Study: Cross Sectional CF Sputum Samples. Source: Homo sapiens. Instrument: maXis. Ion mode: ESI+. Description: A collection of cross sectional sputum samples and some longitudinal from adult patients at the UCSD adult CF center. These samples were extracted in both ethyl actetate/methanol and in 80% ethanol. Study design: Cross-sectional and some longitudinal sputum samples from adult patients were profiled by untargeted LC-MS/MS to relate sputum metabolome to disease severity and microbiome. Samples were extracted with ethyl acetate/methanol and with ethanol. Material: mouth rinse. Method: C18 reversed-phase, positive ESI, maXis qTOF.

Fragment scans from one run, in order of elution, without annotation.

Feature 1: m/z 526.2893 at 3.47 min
104.1051 0.28
197.1032 0.26
204.0201 0.20
207.0238 0.22
213.0827 0.30
241.9928 0.21
255.0695 0.23
288.9607 0.20
341.0086 0.25
378.1377 0.22
387.1435 0.24
420.9248 0.20
448.4626 0.19
526.2875 1.00

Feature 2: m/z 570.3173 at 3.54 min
136.0744 0.35
156.0790 0.39
185.1661 0.47
216.9802 0.33
305.9753 0.39
315.0830 0.34
317.8449 0.34
342.2029 0.36
352.0173 0.34
392.0760 0.34
419.1934 0.39
442.2080 0.35
557.3592 0.34
570.3203 1.00

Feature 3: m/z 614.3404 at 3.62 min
136.0767 0.31
204.0031 0.35
239.0763 0.33
264.1368 0.32
304.1176 0.39
322.7223 0.41
353.0212 0.38
358.0101 0.34
397.0234 0.46
399.4830 0.50
458.9679 0.34
460.9931 0.32
593.9658 0.31
614.3447 1.00

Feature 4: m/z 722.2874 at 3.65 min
115.0472 0.10
133.0611 0.16
231.0660 0.19
248.0839 0.32
248.1091 0.12
277.1584 0.11
372.0995 1.00
373.1007 0.43
374.0907 0.16
394.1134 0.13
411.1464 0.43
412.1475 0.11
519.2176 0.11
713.3121 0.10

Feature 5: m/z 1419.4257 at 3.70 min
213.0565 0.03
350.1184 0.11
351.1182 0.04
352.1117 0.03
372.0988 1.00
373.1004 0.19
374.0999 0.02
375.0956 0.04
512.2023 0.02
699.2093 0.04
721.2034 0.27
722.2070 0.07
723.2017 0.02
724.1942 0.03

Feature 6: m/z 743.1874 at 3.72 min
112.0878 0.10
120.0842 0.11
131.1480 0.09
224.0915 0.11
226.0778 0.09
244.1220 0.09
283.1844 0.09
323.1723 0.09
337.2015 0.10
394.0774 1.00
395.0801 0.11
485.7435 0.09
645.3093 0.10
681.3398 0.09

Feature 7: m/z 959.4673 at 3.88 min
80.0833 0.11
127.0555 0.11
177.0367 0.11
183.1537 0.10
204.0855 0.11
283.1310 0.12
286.1764 1.00
287.1754 0.25
321.1224 0.12
366.1694 0.12
660.5790 0.11
686.4124 0.16
842.1811 0.10
951.4794 0.11

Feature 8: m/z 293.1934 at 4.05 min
98.0029 0.17
114.0686 0.15
129.1050 0.15
176.0548 0.15
191.0167 0.14
194.0862 0.26
195.0268 0.15
202.1307 0.14
203.1381 0.14
212.0967 0.37
230.1082 0.55
248.0889 0.14
248.1180 1.00
274.0927 0.14

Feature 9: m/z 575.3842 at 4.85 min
103.0713 0.17
133.0835 0.16
245.9739 0.16
261.1118 0.57
298.1638 0.14
303.1896 0.16
316.9314 0.14
337.1052 1.00
342.9059 0.17
397.1071 0.14
409.9492 0.14
458.9259 0.15
463.1430 0.19
487.0682 0.15

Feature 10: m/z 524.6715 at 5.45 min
151.0073 0.15
160.0440 1.00
160.0687 0.20
161.0495 0.21
173.0731 0.18
189.0655 0.21
191.0792 0.15
201.0483 0.14
217.0710 0.27
218.1031 0.15
333.0879 0.57
337.1018 0.17
353.1605 0.25
381.1564 0.19

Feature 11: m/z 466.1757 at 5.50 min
115.0558 0.08
138.9440 0.08
159.0812 0.10
163.0154 0.10
219.1024 0.08
260.9888 0.10
303.1547 0.12
307.0158 0.08
337.0232 1.00
355.0262 0.11
393.0851 0.93
394.0912 0.15
449.1450 0.16
454.2530 0.09

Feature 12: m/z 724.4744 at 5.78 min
110.0723 0.06
273.2047 0.06
310.2719 0.18
311.2710 0.10
318.0008 0.07
332.9695 0.06
415.1061 0.07
425.2223 0.06
437.1923 1.00
438.1963 0.26
439.1989 0.08
498.8654 0.06
499.8072 0.06
663.1564 0.06
